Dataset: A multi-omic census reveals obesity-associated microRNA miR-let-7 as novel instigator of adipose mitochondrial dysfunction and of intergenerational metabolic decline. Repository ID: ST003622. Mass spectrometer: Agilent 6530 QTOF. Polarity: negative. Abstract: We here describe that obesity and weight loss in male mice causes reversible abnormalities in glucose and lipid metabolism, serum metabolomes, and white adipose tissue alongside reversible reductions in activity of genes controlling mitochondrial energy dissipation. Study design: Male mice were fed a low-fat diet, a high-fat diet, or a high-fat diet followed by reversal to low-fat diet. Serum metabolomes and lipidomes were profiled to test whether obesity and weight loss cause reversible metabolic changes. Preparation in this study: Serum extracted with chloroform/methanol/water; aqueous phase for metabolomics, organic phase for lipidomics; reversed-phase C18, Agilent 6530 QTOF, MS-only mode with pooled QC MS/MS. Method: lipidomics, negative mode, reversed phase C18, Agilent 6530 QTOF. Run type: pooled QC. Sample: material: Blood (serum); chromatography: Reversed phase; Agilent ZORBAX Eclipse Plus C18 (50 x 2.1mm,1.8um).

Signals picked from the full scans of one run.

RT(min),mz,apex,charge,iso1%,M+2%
4.13,857.519,2.1e5,1,50,-
4.13,881.518,1.8e4,1,51,-
4.13,939.521,1.4e4,1,53,-
4.13,1021.523,4.0e3,1,67,-
4.17,602.483,7.2e4,1,38,12
4.19,759.565,3.3e4,1,46,11
4.21,859.532,3.7e4,1,49,15
4.21,841.568,4.6e3,1,53,21
4.21,887.618,9.6e3,1,54,28
4.26,745.503,9.1e3,1,45,-
4.26,965.537,7.2e3,1,52,21
4.27,883.534,1.0e5,1,52,-
4.30,747.565,1.4e4,1,45,12
4.31,465.310,7.0e3,-,-,-
4.31,1063.686,4.5e3,1,64,28
4.31,159.979,3.5e3,-,-,-
4.33,143.994,5.4e3,-,-,-
4.35,463.014,5.3e3,-,-,-
4.36,616.499,5.1e3,1,42,19
4.36,499.174,3.4e3,1,24,-
4.38,835.535,1.7e4,1,48,19
4.38,59.079,3.4e3,-,-,-
4.41,871.535,1.3e4,1,53,18
4.41,700.536,5.2e3,1,54,18
4.46,311.298,1.4e4,1,24,-
4.46,768.540,8.9e3,1,48,46
4.46,814.564,6.5e3,-,-,-
4.46,846.556,5.8e3,1,54,25
4.46,732.563,6.1e4,1,47,13
4.47,545.016,3.6e3,-,-,-
4.50,469.031,4.6e3,-,-,-
4.51,239.068,9.3e3,-,-,-
4.51,1426.839,4.6e3,1,81,45
4.52,788.544,1.1e4,1,45,22
4.52,387.028,1.0e4,-,-,-
4.53,446.377,1.5e4,1,32,7
4.53,313.081,6.0e3,1,31,-
4.54,305.025,2.0e4,1,12,4
4.55,445.369,8.1e3,-,-,-
4.55,337.313,1.1e4,1,25,-
4.56,519.370,7.1e3,1,34,-
4.56,812.545,3.7e3,-,-,-
4.57,843.584,1.6e4,1,50,17
4.58,761.582,1.3e5,1,45,11
4.58,171.030,1.5e4,1,8,-
4.58,925.588,5.8e3,1,53,19
4.59,1452.854,4.9e3,1,81,38
4.59,687.543,3.9e3,1,59,-
4.60,747.521,1.1e4,1,46,17
4.60,709.502,8.7e3,1,42,-
4.60,943.550,6.1e3,1,54,23
4.60,461.364,4.1e3,-,-,-
4.60,791.514,3.4e3,-,-,-
4.61,861.550,1.7e5,1,48,14
4.62,627.500,1.2e5,1,42,-
4.63,537.381,1.4e4,1,39,10
4.65,1049.554,6.9e3,-,-,-
4.65,909.550,4.2e4,1,54,-
4.66,885.551,2.0e6,1,53,17
4.66,885.778,1.8e5,1,48,-
4.66,1065.521,3.5e3,1,64,31
4.67,967.552,3.6e4,1,54,-
4.67,830.560,5.4e3,1,49,17
4.68,1050.558,4.4e3,-,-,-
4.68,1131.558,3.8e3,-,-,-
4.69,1043.538,3.7e3,-,-,-
4.69,752.537,3.7e3,1,50,34
4.70,629.514,3.5e4,1,44,12
4.70,828.546,8.1e3,1,48,-
4.70,829.548,3.5e3,-,-,-
4.71,716.565,1.1e4,1,37,-
4.72,814.560,3.4e4,1,50,-
4.72,750.530,5.4e3,1,54,-
4.72,804.584,4.5e3,1,53,-
4.72,653.516,4.3e3,1,47,-
4.72,559.474,3.7e3,-,-,-
4.74,714.553,5.4e4,1,46,-
4.74,915.600,7.1e3,1,67,24
4.75,896.563,5.6e3,1,58,-
4.76,796.554,3.4e3,1,64,-
4.77,479.376,4.6e4,1,31,7
4.77,899.566,8.9e3,1,59,-
4.78,561.378,8.0e3,1,38,-
4.78,465.310,4.8e3,1,38,-
4.78,562.381,3.4e3,-,-,-
4.79,445.201,2.4e4,-,-,-
4.79,100.936,1.2e4,1,15,-
4.79,68.998,9.0e3,-,-,-
4.79,156.999,6.2e3,-,-,-
4.79,158.978,2.3e4,-,-,-
4.79,911.565,2.0e4,1,57,19
4.79,838.560,2.0e4,1,52,-
4.79,305.218,9.6e3,1,22,-
4.79,397.228,3.7e3,1,31,-
4.79,294.182,3.6e3,-,-,-
4.80,305.025,3.3e4,-,-,-
4.80,194.991,2.6e4,-,-,-
4.80,489.377,2.2e4,1,33,9
4.80,387.028,1.7e4,1,13,-
4.80,127.003,1.7e4,1,5,-
4.80,143.994,1.6e4,-,-,-
4.80,265.150,1.2e4,1,17,-
4.80,341.113,1.1e4,1,15,-
4.80,291.202,9.7e3,1,26,-
4.80,277.186,9.6e3,-,-,-
4.80,309.177,7.8e3,1,20,49
4.80,116.975,6.2e3,-,-,-
4.80,787.596,4.3e3,-,-,-
4.80,337.232,4.3e3,-,-,-
4.80,253.037,3.9e3,-,-,-
4.80,545.016,3.9e3,1,21,-
4.81,171.030,4.8e4,1,7,-
4.81,223.023,3.8e4,-,-,-
4.81,773.534,2.2e4,1,50,18
4.81,463.014,1.1e4,1,15,-
4.81,400.149,9.8e3,-,-,-
4.81,201.039,9.7e3,-,-,-
4.81,61.991,6.2e3,-,-,-
4.81,422.134,6.0e3,1,42,-
4.81,353.205,5.7e3,1,25,-
4.81,401.138,5.7e3,-,-,-
4.81,319.233,5.6e3,1,23,-
4.81,340.127,4.8e3,-,-,-
4.81,376.104,4.8e3,-,-,-
4.82,299.009,2.3e4,1,12,-
4.82,381.012,1.3e4,1,13,-
4.82,89.027,7.9e3,-,-,-
4.82,802.560,5.8e3,1,47,-
4.82,469.031,5.6e3,1,15,-
4.82,488.380,4.9e3,-,-,-
4.82,291.010,4.8e3,-,-,-
4.82,375.181,4.5e3,-,-,-
4.82,283.035,4.0e3,-,-,-
4.83,888.568,9.2e4,1,29,-
4.83,293.179,1.6e4,-,-,-
4.83,179.059,5.6e3,-,-,-
4.83,181.074,4.6e3,-,-,-
4.83,159.979,4.1e3,-,-,-
4.83,101.008,3.4e3,-,-,-
4.84,969.567,7.1e3,1,64,-
4.84,446.205,6.2e3,1,22,-
4.84,306.029,3.8e3,-,-,-
4.84,920.564,3.6e3,-,-,-
4.85,425.365,3.9e3,-,-,-
4.86,507.369,4.1e3,1,39,-
4.88,760.495,3.7e3,-,-,-
4.89,872.564,6.6e3,1,54,-
4.92,790.561,3.6e4,1,45,14
4.92,923.582,4.8e3,-,-,-
4.93,736.505,5.1e3,1,51,-
4.94,840.577,6.7e4,1,48,15
4.94,758.579,5.0e4,1,46,15
4.94,698.558,4.8e4,1,45,14
4.94,922.578,8.2e3,-,-,-
4.94,812.551,8.2e3,1,55,-
4.94,788.590,6.8e3,1,51,-
4.95,734.534,4.6e3,1,47,-
4.96,863.565,1.3e4,-,-,-
4.97,912.573,1.2e4,-,-,-
4.97,946.577,8.6e3,1,54,24
4.97,911.566,6.9e3,-,-,-
4.98,864.576,6.7e4,1,49,16
5.03,828.576,4.0e3,1,68,-
5.04,239.094,4.5e3,-,-,-
5.05,239.062,7.1e3,1,22,-
5.06,313.081,1.0e4,1,32,19
5.06,1454.869,6.9e3,1,80,40
5.07,980.580,6.6e3,1,64,23
5.07,409.312,3.7e3,-,-,-
5.08,157.003,4.6e3,-,-,-
5.10,898.579,3.7e4,1,52,18
5.10,913.581,1.2e4,1,63,25
5.10,792.541,4.7e3,1,47,40
5.10,974.564,3.9e3,1,52,23
5.11,738.509,6.5e3,1,51,19
5.13,742.539,1.5e4,1,51,15
5.13,1574.132,1.4e4,1,98,49
5.13,810.513,3.5e3,1,49,-
5.13,816.577,9.6e5,1,50,14
5.13,846.586,1.1e4,1,48,18
5.13,870.552,1.1e4,1,52,17
5.13,802.558,7.2e3,1,52,-
5.14,876.596,6.2e3,1,60,24
5.14,775.551,4.6e3,1,65,21
5.15,786.509,7.0e3,1,52,16
5.15,234.978,3.9e3,-,-,-
5.17,918.548,3.9e3,-,-,-
5.18,1622.133,7.9e3,1,104,61
5.18,1598.132,7.2e3,1,100,56
5.18,864.577,3.6e5,1,53,-
5.18,804.574,4.5e3,1,54,-
5.18,791.547,3.6e3,-,-,-
5.19,946.579,1.0e4,1,55,-
5.19,894.565,7.6e3,1,63,-
5.19,826.560,4.6e3,1,56,-
5.20,840.577,5.8e5,1,52,-
5.20,766.540,1.0e4,1,53,-
5.20,1646.132,4.7e3,1,110,64
5.23,789.612,5.0e3,-,-,-
5.23,337.237,3.8e3,-,-,-
